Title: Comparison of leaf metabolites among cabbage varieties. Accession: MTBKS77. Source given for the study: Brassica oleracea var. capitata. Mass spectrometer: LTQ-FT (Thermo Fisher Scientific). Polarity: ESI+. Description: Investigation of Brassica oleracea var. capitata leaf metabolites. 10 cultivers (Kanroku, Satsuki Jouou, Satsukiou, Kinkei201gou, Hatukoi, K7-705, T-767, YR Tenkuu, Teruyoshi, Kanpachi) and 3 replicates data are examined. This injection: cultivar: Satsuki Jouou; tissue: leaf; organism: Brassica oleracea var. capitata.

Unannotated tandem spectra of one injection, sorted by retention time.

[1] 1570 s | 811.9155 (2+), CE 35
736.8058 100.0 / 737.5211 54.6 / 680.2673 50.6 / 681.0023 24.5 / 1165.6155 18.8 /
788.3384 16.1 / 788.9913 15.1 / 722.8203 14.0 / 666.2421 13.2 / 793.6777 10.1 /
1166.6145 9.8 / 802.2518 9.7 / 723.5139 8.8 / 1066.4851 8.3

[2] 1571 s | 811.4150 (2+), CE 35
736.6491 100.0 / 680.5209 35.9 / 737.4739 27.0 / 679.8458 22.6 / 788.5545 17.4 /
1165.6115 15.2 / 666.1902 13.6 / 722.6988 12.9 / 1164.5564 12.6 / 787.8152 7.3 /
1065.4678 6.7 / 793.1959 6.3 / 1222.6917 6.3 / 1221.6221 5.2

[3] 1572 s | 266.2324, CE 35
237.9391 100.0 / 202.0409 62.5 / 249.1944 23.9 / 166.1499 11.7 / 251.1232 8.7 /
174.0165 8.4 / 250.1216 7.1 / 167.1631 7.0 / 248.2158 5.5 / 222.8286 4.3 /
138.0547 2.9 / 221.2104 2.6 / 224.9719 2.4

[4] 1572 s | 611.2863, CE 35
449.2136 100.0 / 398.2672 94.1 / 397.2640 48.2 / 448.2676 46.7 / 399.2452 35.0 /
450.2180 31.6 / 578.2952 28.1 / 579.3602 17.7 / 195.1008 16.0 / 437.2163 15.1 /
366.2292 10.5 / 369.1915 9.4 / 436.2069 8.3 / 196.1148 7.9

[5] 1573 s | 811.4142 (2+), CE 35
736.6793 100.0 / 680.4415 42.0 / 737.5827 29.2 / 679.7630 20.8 / 1165.5587 19.3 /
788.1647 15.4 / 1164.5144 15.2 / 666.1684 14.7 / 723.0925 13.5 / 789.0034 8.7 /
1066.5525 7.0 / 1222.5193 6.7 / 793.1846 6.4 / 794.1409 6.4

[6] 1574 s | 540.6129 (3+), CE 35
522.3745 100.0 / 466.9157 33.8 / 627.5390 33.0 / 401.2155 32.8 / 350.0274 24.7 /
523.1486 24.0 / 530.6545 22.2 / 365.2233 16.6 / 519.9455 16.2 / 554.5791 14.6 /
833.2475 14.4 / 497.5113 12.2 / 225.0509 9.6 / 443.6000 8.8

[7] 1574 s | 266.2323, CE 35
238.0685 100.0 / 202.1128 72.7 / 166.0138 12.0 / 251.1022 11.7 / 167.0694 11.2 /
174.1303 7.1 / 250.1387 6.7 / 138.0136 5.5 / 222.8027 3.6 / 203.1122 2.5

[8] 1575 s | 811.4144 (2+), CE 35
736.6193 100.0 / 680.5011 29.9 / 679.8218 24.4 / 788.1749 17.7 / 1164.5183 15.5 /
1165.5521 13.7 / 737.5353 12.2 / 722.5899 11.8 / 666.1104 8.6 / 1221.5305 7.3 /
1065.4795 6.9 / 793.6258 5.9 / 1066.5024 5.1 / 1222.5109 4.7

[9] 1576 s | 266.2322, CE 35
237.9482 100.0 / 249.0309 81.6 / 201.9781 46.5 / 166.0836 10.0 / 250.9458 9.9 /
174.0839 6.7 / 223.0090 6.4 / 250.0884 6.0 / 203.1042 5.8 / 238.8709 4.2 /
167.1073 3.8 / 225.1167 3.2

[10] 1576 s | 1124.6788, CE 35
1066.6687 100.0 / 1065.6892 92.5 / 1106.6614 28.3 / 1105.6377 19.7 / 995.7135 7.9 /
994.6193 7.0 / 1038.6967 3.9 / 1037.6721 3.4 / 1095.6451 3.2 / 863.5179 3.2 /
1096.6218 3.0 / 864.6194 2.4 / 1062.7025 2.1

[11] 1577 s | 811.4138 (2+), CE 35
736.6874 100.0 / 680.1030 51.0 / 788.3314 25.2 / 737.5273 16.4 / 1165.5422 14.9 /
1164.5420 13.6 / 666.1066 13.1 / 680.9856 9.4 / 793.3640 9.0 / 722.6970 8.2 /
1065.4082 6.9 / 728.2591 5.3 / 1222.5898 5.1 / 1221.6333 5.0

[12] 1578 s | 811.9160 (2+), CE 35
736.7930 100.0 / 680.2583 51.7 / 737.5408 48.7 / 1165.5349 21.1 / 681.0855 19.8 /
788.3502 19.6 / 723.0316 17.8 / 793.6740 11.5 / 666.2886 11.3 / 788.9608 10.1 /
1222.5972 10.1 / 1166.5706 9.4 / 802.2361 8.5 / 1066.5492 8.3

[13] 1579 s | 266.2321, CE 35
238.0613 100.0 / 201.9748 64.6 / 250.9917 17.7 / 166.1158 11.3 / 248.1298 10.1 /
239.2325 7.4 / 174.1593 7.3 / 223.0061 6.5 / 249.1759 5.0 / 203.0456 3.7 /
174.9649 3.5 / 249.8685 3.4 / 220.9197 3.0 / 230.0667 2.4

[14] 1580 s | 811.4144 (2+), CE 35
736.5947 100.0 / 680.1112 51.0 / 788.0815 18.6 / 737.4265 17.4 / 1164.5895 16.2 /
722.6725 13.7 / 1165.5924 9.5 / 1221.6302 7.6 / 680.9218 7.5 / 665.8392 7.3 /
666.6204 6.6 / 1065.5459 6.5 / 793.1977 5.9 / 801.7284 5.7

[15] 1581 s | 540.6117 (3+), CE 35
513.0306 100.0 / 382.6151 92.0 / 327.1913 73.8 / 508.8544 51.4 / 441.2733 49.0 /
189.2838 41.6 / 583.0329 39.1 / 271.0485 39.0 / 445.0798 36.3 / 397.1268 35.7 /
466.4404 35.7 / 736.9666 33.2 / 522.2400 33.0 / 480.0933 29.5

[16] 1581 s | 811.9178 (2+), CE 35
737.0397 100.0 / 680.4517 44.2 / 1165.5620 12.4 / 788.3885 11.8 / 789.0620 9.9 /
666.2745 9.2 / 793.6746 7.5 / 738.1123 7.1 / 802.2106 6.0 / 722.8024 5.9 /
667.0613 5.8 / 681.5130 5.7 / 1066.5510 5.7 / 1166.5332 5.6

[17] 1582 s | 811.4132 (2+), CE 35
736.6754 100.0 / 680.1121 48.0 / 737.4890 29.1 / 1164.6010 17.4 / 788.2119 14.6 /
1165.5388 14.3 / 722.6557 12.0 / 681.0063 10.4 / 666.3941 9.1 / 801.7222 7.4 /
1065.4432 5.7 / 793.2117 5.6 / 1066.5635 5.6 / 1221.6201 5.4

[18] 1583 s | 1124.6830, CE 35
1066.6288 100.0 / 1065.6552 68.8 / 1106.6182 28.8 / 1105.6514 16.6 / 995.5671 6.9 /
994.5470 4.9 / 1038.6003 3.7 / 1096.6426 3.5 / 863.3979 2.1 / 1095.5729 2.0

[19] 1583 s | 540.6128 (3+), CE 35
522.1548 100.0 / 736.8169 82.8 / 497.2628 70.8 / 523.0441 70.5 / 379.4116 63.8 /
727.7870 42.2 / 302.6721 35.0 / 488.7918 31.6 / 453.5706 29.4 / 496.5892 25.3 /
490.3542 24.1 / 426.2056 21.7 / 211.9059 21.5 / 662.0888 21.3

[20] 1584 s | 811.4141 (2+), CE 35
737.0068 100.0 / 736.3373 82.9 / 680.1184 71.7 / 1164.5833 25.4 / 788.5347 24.4 /
722.6638 21.8 / 1165.5469 20.0 / 787.8317 15.8 / 1065.5519 13.8 / 666.4941 11.5 /
1221.5530 10.7 / 793.2180 10.3 / 681.0384 10.3 / 665.8265 10.3

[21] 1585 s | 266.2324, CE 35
237.9817 100.0 / 202.0746 55.3 / 166.0859 13.5 / 249.1748 13.2 / 251.0501 12.2 /
167.1144 6.6 / 250.1674 6.5 / 174.0813 5.8 / 203.1416 5.0 / 238.9110 4.3 /
223.0479 3.9 / 220.1023 3.6 / 138.1228 3.4 / 229.9334 2.9

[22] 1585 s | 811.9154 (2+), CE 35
736.7473 100.0 / 680.2794 51.8 / 737.5324 49.7 / 788.5959 22.2 / 723.0436 19.7 /
1165.5920 19.4 / 680.9150 17.5 / 666.3361 13.8 / 1166.5640 9.8 / 1222.5652 9.5 /
793.6176 7.9 / 1164.6080 7.6 / 802.2188 7.4 / 1066.4672 6.7

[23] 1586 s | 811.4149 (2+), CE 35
736.6580 100.0 / 680.1145 46.7 / 737.4442 23.3 / 788.1900 15.7 / 1164.5970 13.7 /
666.0773 13.6 / 1165.5491 11.8 / 723.1958 10.3 / 680.9799 9.5 / 793.4739 7.7 /
1065.4829 6.5 / 728.0173 6.3 / 788.9993 5.3 / 1166.5087 4.9

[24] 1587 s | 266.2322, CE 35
238.0536 100.0 / 202.0654 39.8 / 166.1763 11.9 / 248.9912 11.0 / 251.0075 7.4 /
167.0478 7.2 / 248.0817 6.7 / 239.0994 5.5 / 250.0224 5.2 / 174.0664 4.5 /
202.9290 3.4 / 195.2051 2.7

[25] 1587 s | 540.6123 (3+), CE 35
523.3997 100.0 / 522.5071 86.6 / 309.7625 39.0 / 408.2643 29.2 / 379.1243 21.6 /
440.2174 19.4 / 251.2428 18.5 / 223.2631 12.6 / 369.0530 12.6 / 472.0212 12.2 /
512.0753 11.3 / 371.7516 9.2 / 461.6110 8.4 / 358.3588 8.4

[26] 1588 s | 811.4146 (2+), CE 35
736.6459 100.0 / 680.4659 42.4 / 737.5013 28.1 / 679.8151 21.1 / 788.5068 19.3 /
666.1944 16.7 / 1165.5924 14.7 / 1164.5654 13.9 / 722.6547 12.6 / 794.0331 7.9 /
1222.6130 7.8 / 787.8673 6.3 / 793.2653 6.2 / 1066.5405 6.1

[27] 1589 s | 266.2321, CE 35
238.0440 100.0 / 202.0469 59.3 / 250.9443 14.5 / 174.0441 13.2 / 250.2908 11.7 /
166.1372 7.1 / 167.1067 6.1 / 248.1435 3.5 / 109.1418 3.1 / 138.0909 2.8 /
239.0651 2.7 / 220.1367 2.5 / 195.0813 2.3 / 222.9972 2.1

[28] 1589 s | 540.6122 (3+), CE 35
736.4236 100.0 / 522.2165 56.1 / 497.8174 51.0 / 460.3019 40.3 / 444.2687 26.5 /
377.9114 25.1 / 375.7686 19.3 / 438.3108 14.1 / 252.2121 12.1 / 371.3160 9.6 /
472.1465 8.3 / 737.1182 8.2 / 768.5681 7.8 / 484.3105 7.6

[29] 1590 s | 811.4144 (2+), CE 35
736.7116 100.0 / 680.1680 45.9 / 788.2439 19.2 / 737.5045 16.7 / 1165.5394 15.2 /
680.9943 12.9 / 666.2022 12.5 / 1164.5005 12.1 / 722.9926 9.2 / 788.9807 8.1 /
793.2887 7.2 / 1222.6344 7.0 / 1066.4814 6.9 / 1065.4877 5.5

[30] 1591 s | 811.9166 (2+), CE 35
736.9683 100.0 / 680.2305 33.6 / 788.5369 18.7 / 1165.5702 14.8 / 681.0882 13.4 /
666.2585 12.8 / 738.0479 8.4 / 722.7922 8.3 / 793.6639 7.8 / 802.2222 6.6 /
1164.5283 6.6 / 1166.5544 6.6 / 723.5561 5.6 / 1222.5947 5.6
